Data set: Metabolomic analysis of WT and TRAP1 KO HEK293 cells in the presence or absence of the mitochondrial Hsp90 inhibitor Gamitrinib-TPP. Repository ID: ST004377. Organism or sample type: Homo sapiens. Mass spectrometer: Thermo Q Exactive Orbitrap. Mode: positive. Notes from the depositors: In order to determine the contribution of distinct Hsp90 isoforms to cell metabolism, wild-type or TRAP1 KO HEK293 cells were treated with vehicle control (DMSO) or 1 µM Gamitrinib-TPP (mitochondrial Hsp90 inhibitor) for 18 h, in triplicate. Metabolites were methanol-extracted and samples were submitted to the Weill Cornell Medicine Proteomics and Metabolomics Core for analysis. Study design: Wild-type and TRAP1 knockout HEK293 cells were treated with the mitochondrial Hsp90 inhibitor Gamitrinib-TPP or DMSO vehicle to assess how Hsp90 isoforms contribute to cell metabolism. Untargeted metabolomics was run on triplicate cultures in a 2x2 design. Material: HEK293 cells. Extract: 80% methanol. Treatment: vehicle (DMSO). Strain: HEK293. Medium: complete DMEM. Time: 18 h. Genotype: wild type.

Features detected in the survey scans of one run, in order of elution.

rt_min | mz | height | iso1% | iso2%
10.87 | 147.045 | 1.3e5 | - | -
10.87 | 166.086 | 1.1e5 | - | -
10.87 | 225.087 | 1.1e5 | - | -
10.87 | 247.035 | 1.0e5 | - | -
10.89 | 250.051 | 2.0e5 | - | -
10.89 | 316.100 | 1.5e5 | - | -
10.89 | 375.065 | 1.4e5 | - | -
10.89 | 154.098 | 1.3e5 | - | -
10.89 | 82.945 | 1.3e5 | - | -
10.89 | 307.113 | 9.6e4 | - | -
10.89 | 137.046 | 9.4e4 | - | -
10.89 | 417.049 | 9.0e4 | - | -
10.89 | 306.957 | 8.2e4 | - | -
10.89 | 89.071 | 4.5e4 | - | -
10.91 | 80.948 | 2.6e5 | - | -
10.91 | 248.999 | 2.4e5 | - | -
10.91 | 345.076 | 2.1e5 | - | -
10.91 | 128.071 | 2.0e5 | - | -
10.91 | 306.061 | 1.9e5 | - | -
10.91 | 87.044 | 1.7e5 | - | -
10.91 | 192.998 | 1.5e5 | - | -
10.91 | 96.922 | 9.9e4 | - | -
10.91 | 239.139 | 8.9e4 | - | -
10.91 | 264.090 | 7.7e4 | - | -
10.91 | 208.014 | 7.3e4 | - | -
10.91 | 112.076 | 7.0e4 | - | -
10.91 | 250.996 | 7.0e4 | - | -
10.91 | 300.119 | 5.1e4 | - | -
10.91 | 97.076 | 4.1e4 | - | -
10.91 | 120.003 | 3.8e4 | - | -
10.91 | 121.069 | 3.4e4 | - | -
10.93 | 340.111 | 2.3e5 | - | -
10.93 | 87.055 | 1.8e5 | - | -
10.93 | 171.016 | 1.5e5 | - | -
10.93 | 87.100 | 1.4e5 | - | -
10.93 | 171.095 | 1.2e5 | - | -
10.93 | 185.165 | 1.1e5 | - | -
10.93 | 127.073 | 1.1e5 | - | -
10.93 | 323.094 | 1.0e5 | - | -
10.93 | 854.147 | 8.8e4 | - | -
10.93 | 289.049 | 7.1e4 | - | -
10.93 | 208.060 | 6.6e4 | - | -
10.93 | 72.081 | 6.5e4 | - | -
10.93 | 202.068 | 5.7e4 | - | -
10.93 | 203.114 | 5.2e4 | - | -
10.95 | 100.076 | 2.3e5 | - | -
10.95 | 101.060 | 1.4e5 | - | -
10.95 | 112.062 | 1.3e5 | - | -
10.95 | 100.112 | 1.3e5 | - | -
10.95 | 708.079 | 1.2e5 | - | -
10.95 | 499.162 | 1.0e5 | - | -
10.95 | 151.097 | 8.1e4 | - | -
10.95 | 182.032 | 7.6e4 | - | -
10.95 | 188.176 | 7.4e4 | - | -
10.95 | 375.151 | 7.3e4 | - | -
10.95 | 139.050 | 7.0e4 | - | -
10.95 | 156.138 | 5.9e4 | - | -
10.95 | 94.065 | 5.8e4 | - | -
10.95 | 412.106 | 5.8e4 | - | -
10.95 | 214.021 | 4.6e4 | - | -
10.95 | 149.077 | 4.4e4 | - | -
10.95 | 156.102 | 4.1e4 | - | -
10.97 | 413.102 | 2.1e5 | - | -
10.97 | 170.092 | 8.0e4 | - | -
10.97 | 125.090 | 7.5e4 | - | -
10.97 | 521.144 | 7.3e4 | - | -
10.97 | 213.142 | 5.4e4 | - | -
10.97 | 126.074 | 4.7e4 | - | -
10.97 | 233.066 | 4.6e4 | - | -
10.97 | 170.117 | 4.5e4 | - | -
10.97 | 126.077 | 4.1e4 | - | -
10.97 | 160.097 | 3.5e4 | - | -
10.97 | 123.092 | 3.3e4 | - | -
10.97 | 218.114 | 3.3e4 | - | -
10.97 | 112.087 | 3.1e4 | - | -
10.97 | 184.030 | 3.0e4 | - | -
10.99 | 118.061 | 1.1e5 | - | -
10.99 | 156.071 | 9.3e4 | - | -
10.99 | 411.052 | 6.2e4 | - | -
10.99 | 146.092 | 6.0e4 | - | -
10.99 | 478.108 | 5.0e4 | - | -
10.99 | 485.146 | 4.8e4 | - | -
10.99 | 94.053 | 4.7e4 | - | -
10.99 | 79.021 | 4.6e4 | - | -
10.99 | 98.060 | 4.6e4 | - | -
10.99 | 145.097 | 4.6e4 | - | -
10.99 | 126.066 | 4.4e4 | - | -
10.99 | 329.005 | 3.7e4 | - | -
10.99 | 507.129 | 3.3e4 | - | -
10.99 | 228.232 | 3.1e4 | - | -
10.99 | 457.067 | 3.0e4 | - | -
11.01 | 246.079 | 2.1e5 | 13 | -
11.01 | 274.089 | 1.9e5 | - | -
11.01 | 332.561 | 7.3e4 | - | -
11.01 | 138.091 | 6.2e4 | - | -
11.01 | 106.086 | 4.1e4 | - | -
11.01 | 276.167 | 3.8e4 | - | -
11.01 | 100.039 | 3.7e4 | - | -
11.01 | 325.127 | 3.6e4 | - | -
11.01 | 134.058 | 3.3e4 | - | -
11.01 | 259.190 | 3.2e4 | - | -
11.03 | 147.072 | 2.2e5 | - | -
11.03 | 211.069 | 9.6e4 | - | -
11.03 | 241.227 | 4.7e4 | - | -
11.03 | 994.217 | 4.6e4 | - | -
11.03 | 458.169 | 4.4e4 | - | -
11.03 | 188.128 | 3.5e4 | - | -
11.03 | 168.123 | 3.3e4 | - | -
11.05 | 189.087 | 2.3e5 | - | -
11.05 | 172.060 | 1.5e5 | - | -
11.05 | 333.177 | 9.2e4 | - | -
11.05 | 73.788 | 6.9e4 | - | -
11.05 | 253.111 | 6.8e4 | - | -
11.05 | 227.102 | 5.8e4 | - | -
11.05 | 478.180 | 5.4e4 | - | -
11.05 | 683.197 | 5.4e4 | 48 | -
11.05 | 972.237 | 4.8e4 | - | -
11.05 | 256.081 | 4.5e4 | - | -
11.05 | 233.113 | 4.4e4 | - | -
11.05 | 143.082 | 4.4e4 | - | -
11.05 | 140.107 | 4.2e4 | - | -
11.05 | 231.097 | 4.2e4 | - | -
11.05 | 702.072 | 3.8e4 | - | -
11.05 | 154.061 | 3.7e4 | - | -
11.05 | 339.108 | 3.5e4 | - | -
11.05 | 140.082 | 3.1e4 | - | -
11.05 | 677.188 | 3.0e4 | - | -
11.05 | 123.100 | 3.0e4 | - | -
11.05 | 130.123 | 2.7e4 | - | -
11.05 | 724.083 | 2.7e4 | - | -
11.07 | 230.186 | 2.5e5 | 11 | -
11.07 | 661.215 | 1.8e5 | 40 | -
11.07 | 73.789 | 1.6e5 | - | -
11.07 | 500.162 | 9.6e4 | - | -
11.07 | 77.281 | 8.6e4 | - | -
11.07 | 190.107 | 8.5e4 | - | -
11.07 | 294.129 | 7.3e4 | - | -
11.07 | 138.066 | 6.1e4 | - | -
11.07 | 169.134 | 4.3e4 | - | -
11.07 | 224.088 | 3.6e4 | - | -
11.07 | 491.080 | 2.7e4 | - | -
11.09 | 542.199 | 1.2e5 | 13 | -
11.09 | 287.121 | 1.0e5 | - | -
11.09 | 435.085 | 9.1e4 | - | -
11.09 | 180.160 | 7.2e4 | - | -
11.09 | 387.106 | 6.8e4 | - | -
11.09 | 647.219 | 5.6e4 | - | -
11.09 | 358.047 | 5.2e4 | - | -
11.09 | 129.102 | 4.8e4 | - | -
11.09 | 82.776 | 4.8e4 | - | -
11.09 | 365.137 | 4.7e4 | - | -
11.09 | 125.107 | 4.0e4 | - | -
11.09 | 120.056 | 4.0e4 | - | -
11.09 | 513.062 | 3.2e4 | - | -
11.09 | 764.075 | 2.7e4 | - | -
11.09 | 238.071 | 2.4e4 | - | -
11.11 | 222.055 | 2.4e5 | 17 | -
11.11 | 266.123 | 1.4e5 | - | -
11.11 | 158.096 | 6.3e4 | - | -
11.11 | 142.086 | 5.8e4 | - | -
11.11 | 409.089 | 5.4e4 | - | -
11.11 | 150.076 | 5.2e4 | - | -
11.11 | 207.078 | 4.6e4 | - | -
11.11 | 146.081 | 4.4e4 | - | -
11.11 | 135.102 | 4.3e4 | - | -
11.11 | 108.068 | 4.3e4 | - | -
11.11 | 269.111 | 3.9e4 | - | -
11.13 | 342.073 | 2.4e5 | 14 | -
11.13 | 369.066 | 8.2e4 | - | -
11.13 | 166.052 | 8.0e4 | - | -
11.13 | 142.123 | 6.2e4 | - | -
11.13 | 131.162 | 5.7e4 | - | -
11.13 | 479.246 | 5.2e4 | - | -
11.13 | 167.082 | 4.3e4 | - | -
11.13 | 110.060 | 3.8e4 | - | -
11.13 | 350.086 | 3.5e4 | - | -
11.13 | 147.168 | 3.4e4 | - | -
11.13 | 134.081 | 3.1e4 | - | -
11.13 | 152.082 | 2.9e4 | - | -
11.13 | 155.081 | 2.2e4 | - | -
11.13 | 366.150 | 2.0e4 | - | -
11.15 | 216.063 | 2.3e5 | - | -
11.15 | 323.145 | 8.9e4 | - | -
11.15 | 241.049 | 7.9e4 | - | -
11.15 | 363.187 | 5.8e4 | - | -
11.15 | 127.087 | 4.6e4 | - | -
11.15 | 480.118 | 4.5e4 | - | -
11.15 | 337.197 | 4.1e4 | - | -
11.15 | 248.160 | 3.9e4 | - | -
11.15 | 202.090 | 3.1e4 | - | -
11.15 | 373.322 | 3.0e4 | - | -
11.15 | 127.050 | 2.8e4 | - | -
11.15 | 156.066 | 2.8e4 | - | -
11.15 | 434.089 | 2.7e4 | - | -
11.17 | 238.045 | 6.1e4 | - | -
11.17 | 249.096 | 5.6e4 | - | -
11.17 | 124.039 | 4.5e4 | - | -
11.17 | 175.108 | 3.6e4 | - | -
11.17 | 392.287 | 3.3e4 | - | -
11.17 | 624.166 | 3.1e4 | - | -
11.17 | 174.113 | 2.6e4 | - | -
11.17 | 111.092 | 2.5e4 | - | -
11.17 | 232.118 | 1.9e4 | - | -
11.20 | 345.127 | 9.4e4 | - | -
11.20 | 246.156 | 6.0e4 | - | -
11.20 | 316.043 | 5.9e4 | - | -
11.20 | 245.042 | 5.8e4 | - | -
11.20 | 393.297 | 5.2e4 | - | -
11.20 | 590.179 | 5.0e4 | - | -
11.20 | 267.024 | 4.9e4 | - | -
11.20 | 254.069 | 4.2e4 | - | -
11.20 | 389.178 | 3.9e4 | - | -
11.20 | 473.120 | 3.0e4 | - | -
11.20 | 172.097 | 3.0e4 | - | -
11.20 | 204.134 | 2.7e4 | - | -
11.20 | 186.034 | 2.6e4 | - | -
11.20 | 151.087 | 2.5e4 | - | -
11.20 | 149.071 | 2.1e4 | - | -
11.20 | 157.134 | 2.0e4 | - | -
11.20 | 204.123 | 1.9e4 | - | -
11.22 | 88.039 | 8.3e4 | - | -
11.22 | 351.212 | 6.3e4 | - | -
11.22 | 207.972 | 4.9e4 | - | -
11.22 | 213.016 | 3.5e4 | - | -
11.22 | 165.988 | 3.4e4 | - | -
11.22 | 184.027 | 3.3e4 | - | -
11.22 | 141.066 | 3.2e4 | - | -
11.22 | 378.116 | 3.1e4 | - | -
11.22 | 310.035 | 3.1e4 | - | -
11.22 | 329.041 | 3.0e4 | - | -
11.22 | 252.144 | 2.7e4 | - | -
11.22 | 274.274 | 2.5e4 | - | -
11.22 | 127.039 | 2.0e4 | - | -
11.22 | 238.104 | 1.8e4 | - | -
11.24 | 360.138 | 7.5e4 | - | -
11.24 | 298.030 | 5.3e4 | - | -
11.24 | 340.015 | 3.9e4 | - | -
11.24 | 519.142 | 3.9e4 | - | -
11.24 | 338.156 | 3.7e4 | - | -
11.24 | 277.038 | 3.6e4 | - | -
11.24 | 142.948 | 2.3e4 | - | -
11.24 | 261.121 | 2.2e4 | - | -
11.24 | 331.964 | 2.1e4 | - | -
11.24 | 193.144 | 1.9e4 | - | -
11.24 | 193.002 | 1.9e4 | - | -
11.26 | 214.059 | 1.5e5 | - | -
11.26 | 312.067 | 8.0e4 | - | -
11.26 | 310.057 | 7.0e4 | - | -
11.26 | 139.027 | 6.3e4 | - | -
11.26 | 208.075 | 6.0e4 | - | -
11.26 | 364.047 | 4.5e4 | - | -
11.26 | 143.032 | 4.4e4 | - | -
11.26 | 381.080 | 4.1e4 | - | -
11.26 | 370.052 | 4.0e4 | - | -
11.26 | 140.032 | 3.5e4 | - | -
11.26 | 332.038 | 3.1e4 | - | -
11.26 | 261.071 | 3.0e4 | - | -
11.26 | 227.061 | 3.0e4 | - | -
11.26 | 137.065 | 2.0e4 | - | -
11.26 | 111.067 | 1.9e4 | - | -
11.28 | 280.139 | 6.8e4 | - | -
11.28 | 164.092 | 6.3e4 | - | -
11.28 | 118.050 | 5.6e4 | - | -
11.28 | 471.162 | 5.1e4 | - | -
11.28 | 124.024 | 3.7e4 | - | -
11.28 | 289.078 | 3.3e4 | - | -
11.28 | 242.284 | 3.0e4 | - | -
11.28 | 113.046 | 1.9e4 | - | -
11.28 | 311.124 | 1.9e4 | - | -
11.30 | 352.055 | 2.7e5 | - | -
11.30 | 202.071 | 1.8e5 | - | -
11.30 | 270.064 | 1.7e5 | - | -
11.30 | 225.072 | 9.0e4 | - | -
11.30 | 250.092 | 8.6e4 | - | -
11.30 | 96.044 | 7.7e4 | - | -
11.30 | 374.036 | 7.5e4 | - | -
11.30 | 666.132 | 6.8e4 | - | -
11.30 | 104.992 | 5.5e4 | - | -
11.30 | 204.087 | 5.0e4 | - | -
11.30 | 177.100 | 4.8e4 | - | -
11.30 | 70.065 | 4.8e4 | - | -
11.30 | 144.138 | 4.4e4 | - | -
11.30 | 477.127 | 4.0e4 | - | -
11.30 | 465.122 | 4.0e4 | - | -
11.30 | 589.140 | 3.9e4 | - | -
11.30 | 75.055 | 3.3e4 | - | -
11.30 | 79.990 | 3.1e4 | - | -
11.30 | 200.023 | 3.0e4 | - | -
11.30 | 166.107 | 2.9e4 | - | -
11.30 | 157.097 | 2.4e4 | - | -
11.30 | 164.143 | 2.4e4 | - | -
11.30 | 84.056 | 2.4e4 | - | -
11.30 | 133.097 | 2.2e4 | - | -
11.32 | 234.097 | 1.3e5 | - | -
11.32 | 333.069 | 8.3e4 | - | -
11.32 | 659.139 | 8.2e4 | - | -
11.32 | 113.071 | 6.1e4 | - | -
11.32 | 361.171 | 5.3e4 | - | -
11.32 | 264.014 | 5.2e4 | - | -
11.32 | 345.084 | 5.1e4 | - | -
11.32 | 200.103 | 4.0e4 | - | -
11.32 | 419.188 | 3.8e4 | - | -
11.32 | 368.029 | 3.6e4 | - | -
11.32 | 297.120 | 3.6e4 | - | -
11.32 | 115.087 | 3.4e4 | - | -
11.32 | 198.168 | 3.1e4 | - | -
11.32 | 164.107 | 3.0e4 | - | -
11.32 | 166.054 | 3.0e4 | - | -
11.32 | 112.051 | 2.9e4 | - | -
11.32 | 239.089 | 2.7e4 | - | -
11.32 | 133.086 | 2.5e4 | - | -
11.32 | 154.086 | 2.5e4 | - | -
11.34 | 251.070 | 1.1e5 | - | -
11.34 | 473.151 | 9.2e4 | - | -
11.34 | 284.033 | 9.0e4 | - | -
11.34 | 146.980 | 5.0e4 | - | -
11.34 | 172.169 | 4.8e4 | - | -
11.34 | 327.008 | 3.9e4 | - | -
11.34 | 207.088 | 3.7e4 | - | -
11.34 | 184.045 | 2.8e4 | - | -
11.36 | 637.157 | 2.5e5 | 39 | -
11.36 | 535.121 | 2.1e5 | - | -
11.36 | 131.118 | 5.4e4 | - | -
11.36 | 514.177 | 5.3e4 | - | -
11.36 | 136.112 | 5.3e4 | - | -
11.36 | 144.102 | 4.2e4 | - | -
11.36 | 392.239 | 3.7e4 | - | -
11.38 | 306.075 | 1.9e5 | - | -
11.38 | 84.044 | 1.5e5 | - | -
11.38 | 229.227 | 1.2e5 | - | -
11.38 | 199.180 | 7.0e4 | - | -
11.38 | 177.033 | 6.8e4 | - | -
11.38 | 340.081 | 6.8e4 | - | -
11.38 | 492.195 | 6.5e4 | - | -
11.38 | 697.208 | 6.0e4 | - | -
11.38 | 551.124 | 5.2e4 | - | -
11.38 | 322.070 | 3.0e4 | - | -
11.38 | 435.172 | 2.4e4 | - | -
11.40 | 353.124 | 1.6e5 | - | -
11.40 | 531.137 | 1.1e5 | - | -
11.40 | 323.102 | 1.1e5 | - | -
11.40 | 359.168 | 7.2e4 | - | -
11.40 | 500.162 | 6.2e4 | - | -
11.40 | 228.037 | 6.1e4 | - | -
11.40 | 140.002 | 5.9e4 | - | -
11.40 | 228.196 | 5.8e4 | - | -
11.40 | 82.048 | 5.7e4 | - | -
11.40 | 169.079 | 5.7e4 | - | -
11.40 | 323.068 | 3.0e4 | - | -
11.42 | 820.222 | 1.6e5 | 34 | -
11.42 | 798.241 | 1.5e5 | 62 | -
11.42 | 674.223 | 1.1e5 | - | -
11.42 | 162.022 | 9.8e4 | - | -
11.42 | 307.090 | 6.4e4 | - | -
11.42 | 245.059 | 5.9e4 | - | -
11.42 | 71.072 | 5.8e4 | - | -
11.42 | 80.973 | 3.3e4 | - | -
11.44 | 184.092 | 2.7e5 | - | -
11.44 | 367.120 | 2.6e5 | - | -
11.44 | 233.059 | 1.9e5 | - | -
11.44 | 194.118 | 1.5e5 | - | -
11.44 | 183.062 | 1.2e5 | - | -
11.44 | 77.021 | 1.1e5 | - | -
11.44 | 291.064 | 9.2e4 | - | -
11.44 | 165.114 | 8.8e4 | - | -
11.44 | 718.186 | 8.1e4 | - | -
11.44 | 519.179 | 8.0e4 | - | -
11.44 | 487.073 | 7.7e4 | - | -
11.46 | 696.205 | 2.6e5 | - | -
11.46 | 550.206 | 2.2e5 | - | -
11.46 | 529.113 | 1.6e5 | - | -
11.46 | 360.150 | 1.4e5 | - | -
11.46 | 76.021 | 1.2e5 | - | -
11.46 | 155.118 | 1.1e5 | - | -
11.46 | 842.203 | 6.9e4 | - | -
11.48 | 91.783 | 1.1e5 | - | -
11.48 | 582.211 | 7.9e4 | - | -
11.48 | 76.020 | 4.6e4 | - | -
11.48 | 80.973 | 4.6e4 | - | -
11.48 | 542.662 | 2.8e4 | - | -
11.50 | 308.106 | 2.3e5 | - | -
11.50 | 391.284 | 1.3e5 | - | -
11.50 | 136.076 | 1.2e5 | - | -
11.50 | 617.173 | 1.0e5 | - | -
11.50 | 128.143 | 9.8e4 | - | -
11.50 | 343.123 | 9.5e4 | - | -
11.50 | 137.071 | 4.6e4 | - | -
11.50 | 71.071 | 4.3e4 | - | -
11.52 | 399.075 | 1.3e5 | - | -
11.52 | 367.108 | 1.2e5 | - | -
11.52 | 72.081 | 5.3e4 | - | -
11.52 | 462.120 | 5.2e4 | - | -
11.54 | 215.158 | 1.5e5 | - | -
11.54 | 778.225 | 1.3e5 | - | -
11.54 | 114.094 | 4.4e4 | - | -
11.56 | 130.043 | 1.5e5 | - | -
11.56 | 247.166 | 1.3e5 | - | -
11.56 | 361.090 | 1.2e5 | - | -
11.56 | 172.133 | 9.2e4 | - | -
11.60 | 98.984 | 2.7e5 | - | -
